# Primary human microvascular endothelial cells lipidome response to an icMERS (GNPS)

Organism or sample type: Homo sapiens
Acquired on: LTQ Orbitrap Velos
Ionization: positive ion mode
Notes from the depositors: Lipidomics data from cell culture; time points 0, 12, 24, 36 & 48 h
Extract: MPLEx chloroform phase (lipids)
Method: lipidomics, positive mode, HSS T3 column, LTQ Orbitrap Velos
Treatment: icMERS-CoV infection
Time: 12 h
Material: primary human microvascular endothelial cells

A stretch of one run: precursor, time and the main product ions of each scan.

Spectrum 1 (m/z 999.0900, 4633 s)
# Abundant
999.1011, 982.1439
# Less abundant
981.2770, 901.0493
# Low abundance
943.1196, 964.2139

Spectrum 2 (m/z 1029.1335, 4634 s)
# Abundant
1012.1293
# Less abundant
1010.9647
# Low abundance
314.3719

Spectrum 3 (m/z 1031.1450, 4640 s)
# Abundant
1014.2211, 1013.3364
# Less abundant
1012.5457, 968.0616
# Low abundance
975.6599, 225.2058, 1001.0137, 643.6790, 372.3936, 805.7567, 1023.1851

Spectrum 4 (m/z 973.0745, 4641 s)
# Abundant
956.0637, 955.2487
# Less abundant
338.4074, 938.0250, 604.7065, 632.8309, 912.7850, 938.9855, 664.8870, 915.0425, 706.9592, 953.1006, 657.7470
# Low abundance
309.3098, 680.9539, 356.4195, 562.6712, 773.8759

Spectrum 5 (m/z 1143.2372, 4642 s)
# Abundant
1125.3713
# Less abundant
1090.5883, 891.6659, 1108.2679, 1067.1862, 1126.2972, 1088.1245, 1059.3127, 481.6791, 812.9393, 1058.0005, 1123.9972, 623.7059, 663.6679, 1108.8829, 370.1342, 661.7041, 549.7639

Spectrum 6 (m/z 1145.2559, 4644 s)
# Abundant
1127.4310, 1090.1627
# Less abundant
893.6030, 1048.2910, 1041.2778, 892.5480, 850.8502
# Low abundance
907.0170, 712.0688, 1087.0100, 821.8725, 1034.7860, 1143.3755, 453.4331, 1065.5234, 1044.9374, 959.3253, 570.4330

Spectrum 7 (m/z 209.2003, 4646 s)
# Abundant
149.0209, 191.0744, 167.0970

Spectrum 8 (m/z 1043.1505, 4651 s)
# Abundant
1026.1615, 1025.2213
# Less abundant
1008.1273, 1007.2693, 1024.5758, 321.2995, 690.6055
# Low abundance
1010.9431, 774.9138, 715.7233, 955.1434, 927.7102, 945.3995, 1013.2211, 790.8480, 1001.2870, 1016.1833, 959.1875

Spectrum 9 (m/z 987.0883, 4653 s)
# Abundant
970.0735
# Less abundant
968.8452

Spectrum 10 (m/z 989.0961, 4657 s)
# Abundant
989.1017, 972.1919
# Less abundant
971.4650
# Low abundance
953.9584, 689.6757, 764.9708, 708.6173, 970.6368, 715.6674, 799.8940, 603.5416, 934.0101, 631.4465, 356.3336, 633.8150, 660.5351, 863.3805, 864.2973

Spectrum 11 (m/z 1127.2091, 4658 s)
# Abundant
110.1104, 123.1162, 1053.1776, 121.0372, 875.4531, 585.4749, 627.3403, 712.5560, 646.5992, 213.2149, 482.1432, 1099.7853, 765.4321, 414.0539, 567.7775, 240.7304, 460.3121, 412.7220

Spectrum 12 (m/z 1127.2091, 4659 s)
# Abundant
1092.2192, 1110.2861
# Less abundant
1109.3530, 1074.2595
# Low abundance
1053.3478

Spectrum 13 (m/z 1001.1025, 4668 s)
# Abundant
984.1816, 983.2896
# Less abundant
966.3527, 992.4729
# Low abundance
356.3611, 717.7582, 888.2120, 941.1040

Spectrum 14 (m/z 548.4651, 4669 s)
# Abundant
490.3340
# Less abundant
382.0002, 264.2626, 193.8653, 299.7674, 208.9886

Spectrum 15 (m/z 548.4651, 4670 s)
# Abundant
490.3158, 530.7134, 531.4813
# Less abundant
306.3016, 488.4995, 491.4188, 179.0709, 177.0985, 324.3921, 448.3527, 139.1581, 265.2834, 436.3380, 294.9764
# Low abundance
312.2446, 379.2433, 360.1633, 442.2102

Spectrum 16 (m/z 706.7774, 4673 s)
# Abundant
576.7067, 548.7043, 338.3757, 282.3193, 578.7257, 577.7123
# Less abundant
594.7406, 538.6509, 618.8362, 549.7205, 339.4187, 595.7434, 184.0844
# Low abundance
384.3958, 579.7780, 552.6939, 296.2977, 283.3080

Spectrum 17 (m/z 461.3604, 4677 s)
# Abundant
289.1572, 303.1900, 141.1254, 155.1509, 99.1250, 85.1043, 307.2139
# Less abundant
321.1602, 83.0981, 149.1139
# Low abundance
443.4137, 444.2886

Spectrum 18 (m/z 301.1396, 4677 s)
# Abundant
301.1400
# Low abundance
282.3149, 240.2311, 283.3175, 188.2271, 245.0755

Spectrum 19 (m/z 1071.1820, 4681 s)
# Abundant
1053.9921
# Less abundant
1052.6337
# Low abundance
1036.2412, 1035.1483

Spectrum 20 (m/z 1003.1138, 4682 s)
# Abundant
986.2186, 985.1518
# Less abundant
356.3212, 947.2372, 743.3149, 929.7145, 593.4081, 845.8823, 968.2628, 761.8047
# Low abundance
709.7090, 428.4622, 905.2089, 975.2164, 604.5449, 823.9039, 734.9520, 789.6314

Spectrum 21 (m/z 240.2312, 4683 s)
# Abundant
182.0530, 194.2037, 181.1865, 223.2242, 169.1743, 141.1395
# Less abundant
72.0871, 123.1004, 208.2498, 212.1299
# Low abundance
179.2091, 142.1458, 198.1725, 195.2009

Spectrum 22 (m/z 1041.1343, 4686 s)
# Abundant
1024.2437, 1023.2526
# Less abundant
1006.3531, 983.1371, 1005.3153, 943.2594
# Low abundance
855.7912, 618.0226, 757.9228

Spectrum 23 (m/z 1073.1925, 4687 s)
# Abundant
1056.2831, 1055.3191
# Low abundance
1010.2245, 821.1777, 1020.2266, 992.2194, 356.4254, 1056.9320

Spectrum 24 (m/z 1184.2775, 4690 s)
# Abundant
1168.2466, 1167.2722
# Less abundant
1150.3722, 1158.4034, 861.0664, 1036.0287, 1088.5347, 905.8926, 1122.8014, 773.8489, 1125.8812, 988.3490, 1132.3820, 952.2852
# Low abundance
285.1725, 807.1068, 1170.2664, 1101.0320

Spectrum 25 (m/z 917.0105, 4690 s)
# Abundant
917.0101
# Less abundant
356.3877, 300.3251
# Low abundance
352.3927, 899.0011, 338.3770, 296.3302, 328.3568, 282.3145

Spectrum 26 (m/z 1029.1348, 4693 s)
# Abundant
1012.2753, 1011.5879
# Less abundant
1010.2015, 999.0309
# Low abundance
356.4240, 994.1066, 328.3937

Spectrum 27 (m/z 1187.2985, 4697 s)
# Abundant
1169.3345
# Less abundant
1170.3115, 1152.4061, 1151.3223, 1132.2272, 1185.1940, 1131.3857
# Low abundance
1100.6134, 778.0524, 888.9374, 1005.4019, 569.3702, 1114.1375, 984.2094, 958.9463, 841.8022, 808.9647, 823.7360

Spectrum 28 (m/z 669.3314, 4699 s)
# Abundant
652.3621, 295.2884, 552.7291, 651.6729
# Less abundant
340.0008, 650.2495
# Low abundance
538.6920, 165.2149

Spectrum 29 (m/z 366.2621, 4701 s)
# Abundant
309.1505, 349.4171
# Less abundant
308.3745, 340.1116, 322.3109, 348.3470, 281.3164, 236.1793
# Low abundance
237.0893, 306.1313, 199.1028, 311.0791, 350.3127, 282.2408

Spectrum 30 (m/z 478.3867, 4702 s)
# Abundant
460.4456, 461.3222
# Less abundant
420.1432, 419.1056, 421.4286, 418.3084, 168.0593, 469.4404
# Low abundance
461.9674, 345.3094, 405.2882, 451.5469, 235.1880, 252.1487, 325.3874, 110.1313, 442.4707, 370.3758

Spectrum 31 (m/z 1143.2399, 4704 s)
# Abundant
1126.2859
# Less abundant
1143.2400, 1125.5492

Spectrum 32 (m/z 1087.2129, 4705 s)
# Abundant
1070.2111, 1069.2966, 1052.4150
# Less abundant
452.5341, 1011.8641, 1015.3107, 958.2864, 835.7475, 924.5359, 1053.2186, 1075.8417, 475.3365, 1031.2911, 779.0338, 999.1331, 369.3909
# Low abundance
1051.3766, 980.3665

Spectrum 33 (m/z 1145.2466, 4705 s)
# Abundant
201.1270, 173.0954
# Less abundant
202.1303, 866.8843, 117.1118, 536.1776, 220.7610, 115.0075, 374.7979
# Low abundance
227.9483, 194.7851

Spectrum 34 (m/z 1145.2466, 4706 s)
# Abundant
1128.3416
# Less abundant
1127.2416, 1117.7262
# Low abundance
892.6796, 881.9731, 1100.2930

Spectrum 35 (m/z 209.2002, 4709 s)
# Abundant
149.0510, 191.0695, 167.1634
# Less abundant
182.2202

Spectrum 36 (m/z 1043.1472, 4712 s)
# Abundant
1026.2119, 1025.2369
# Less abundant
687.7972, 999.3273, 1008.2563, 338.4103, 997.4675
# Low abundance
1009.0080, 458.5505, 718.9824, 788.4980, 967.2661, 874.3882, 552.6802, 449.4871, 223.2766, 927.1209, 955.1003

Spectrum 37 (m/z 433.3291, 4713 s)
# Abundant
289.0589, 275.0377, 127.0661, 141.1048, 85.1021, 293.2057
# Less abundant
307.2205, 149.1065, 321.0244
# Low abundance
415.3772, 322.9865, 416.2455

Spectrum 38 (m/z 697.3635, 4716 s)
# Abundant
680.2581, 323.3976
# Less abundant
580.7915, 678.9438, 339.9828
# Low abundance
311.3103, 566.7867, 321.9693

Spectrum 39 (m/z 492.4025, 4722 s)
# Abundant
475.4530, 447.4064, 474.4335, 419.0477, 434.3223
# Less abundant
318.2492, 307.0569, 309.2735, 403.6617, 483.9750, 451.3190, 432.2204, 225.2402, 380.3724, 394.3442, 282.6923, 448.3726
# Low abundance
175.1820

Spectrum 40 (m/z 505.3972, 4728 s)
# Abundant
487.4892, 496.9678, 488.3970
# Less abundant
155.0760, 478.3299, 263.1236, 193.0603, 412.3462, 223.0238, 497.7765, 417.1479, 281.3078, 294.2668, 382.1941, 392.2149, 420.3098, 489.2492, 309.2703

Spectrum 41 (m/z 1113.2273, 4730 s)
# Abundant
1096.3796
# Less abundant
1095.4396
# Low abundance
1094.4944, 1078.4968, 1055.4962, 1077.6007, 1012.4410

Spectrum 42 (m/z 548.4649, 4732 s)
# Abundant
490.4451, 530.4951, 531.5267
# Less abundant
178.9990, 290.2011, 489.2099, 488.4995, 237.2523, 491.1838, 179.9084, 532.2844, 278.1412, 193.1634, 540.4206, 417.7872, 473.3155, 357.3161, 521.3361

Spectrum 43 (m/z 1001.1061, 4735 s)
# Abundant
984.2225, 983.1906
# Less abundant
984.8575
# Low abundance
940.2279, 648.4223, 952.1865, 529.5349, 687.9737

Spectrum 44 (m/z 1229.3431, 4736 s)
# Abundant
1211.4277
# Less abundant
1193.2625, 1212.3389, 1144.2622, 423.3535
# Low abundance
1174.1030, 1194.3568, 1175.9373, 744.7778, 1169.3130, 555.5823, 1226.3198, 1166.2125, 1227.1997, 1185.4283

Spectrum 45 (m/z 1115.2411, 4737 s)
# Abundant
1098.1406
# Less abundant
1097.2495, 1052.0430, 1085.8223, 1047.0879
# Low abundance
1106.6423, 295.1222, 281.3002, 1113.5021, 1096.0835, 356.3664, 863.6265, 1095.1581, 787.8193, 385.1946, 1057.0560

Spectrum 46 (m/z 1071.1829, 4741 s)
# Abundant
1054.2039, 1053.5538
# Less abundant
1052.4481

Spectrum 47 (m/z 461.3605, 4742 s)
# Abundant
289.1160, 303.1529, 141.0698, 155.1252, 307.1775, 85.1152, 321.2303
# Less abundant
149.0943
# Low abundance
288.1523, 443.4781, 403.2731

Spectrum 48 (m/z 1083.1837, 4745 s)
# Abundant
1067.3087, 1066.2003
# Less abundant
1049.5002, 1028.2040
# Low abundance
986.2737, 1048.3652, 885.4898, 908.1917, 1041.0604, 300.2822, 982.1664, 1000.3328, 971.2251, 1025.2919, 955.1135, 930.6336, 1054.3979

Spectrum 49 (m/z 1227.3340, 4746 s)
# Abundant
1227.3346, 1210.3566, 1209.3809
# Less abundant
1192.2227, 1174.3339
# Low abundance
610.8469, 1143.0846, 1220.2700, 1225.6058, 1168.9832, 814.2561, 678.5900, 947.2446, 673.7470, 676.7523, 1151.2589, 596.6996, 606.7032

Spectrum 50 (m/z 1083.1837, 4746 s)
# Abundant
1083.1814
# Less abundant
184.0715
# Low abundance
1023.9088, 350.2644, 928.0162, 199.8867, 518.5533, 301.0904, 936.9118, 421.2280, 833.1155, 112.8491, 1067.1111, 114.9986, 949.1089, 334.3772, 334.3894, 112.9146

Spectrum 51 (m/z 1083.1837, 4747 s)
# Abundant
1066.2764, 1065.3239, 1048.2567
# Low abundance
1027.3086, 1023.1927, 1030.1021, 1047.5216, 1053.2838, 787.4333, 1025.1365, 531.4207

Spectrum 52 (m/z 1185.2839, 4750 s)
# Abundant
1168.2145
# Low abundance
1150.5677

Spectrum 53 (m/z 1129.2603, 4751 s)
# Abundant
1112.5109, 1111.2861, 1094.4882
# Less abundant
1099.1702, 1059.4307, 1009.5314, 738.1827
# Low abundance
998.7015, 770.6109, 1121.2179, 1100.0238, 489.3411, 1044.1798, 812.6200, 1074.0168, 355.0776, 1049.4506, 524.3413

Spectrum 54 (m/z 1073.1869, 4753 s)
# Abundant
1056.1884
# Less abundant
1055.1206, 1054.2166, 666.6891
# Low abundance
861.4430, 537.6252, 1038.2341, 1034.5406, 1037.3292, 776.6999, 815.8950

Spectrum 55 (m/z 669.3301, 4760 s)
# Abundant
652.4813, 295.2838, 651.6033
# Less abundant
552.8055, 340.0365, 277.3349
# Low abundance
538.7405, 649.9362

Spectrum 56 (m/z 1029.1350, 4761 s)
# Abundant
1012.1782
# Less abundant
1011.1963

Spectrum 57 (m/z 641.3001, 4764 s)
# Abundant
624.2926, 267.3152, 623.6830
# Less abundant
340.1268, 524.7285
# Low abundance
622.6978

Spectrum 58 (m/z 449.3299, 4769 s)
# Abundant
141.1517, 290.1636, 291.2460, 142.1827, 289.2118
# Less abundant
309.2635, 308.3412, 307.2666
# Low abundance
433.3308, 432.5144, 150.0235, 393.3967

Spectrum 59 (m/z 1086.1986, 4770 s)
# Abundant
1069.3386, 1068.2708
# Less abundant
834.2136, 1025.6772, 533.3568, 971.8556, 645.7870, 773.9745, 1058.3108
# Low abundance
1051.1736, 749.6434, 340.6903, 1023.0372, 998.5999, 540.4314, 652.4625, 924.7681, 916.2543

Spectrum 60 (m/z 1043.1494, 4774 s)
# Abundant
1026.1985, 1024.9999
# Low abundance
663.4401, 930.1322, 687.9196, 1007.6441, 889.0220
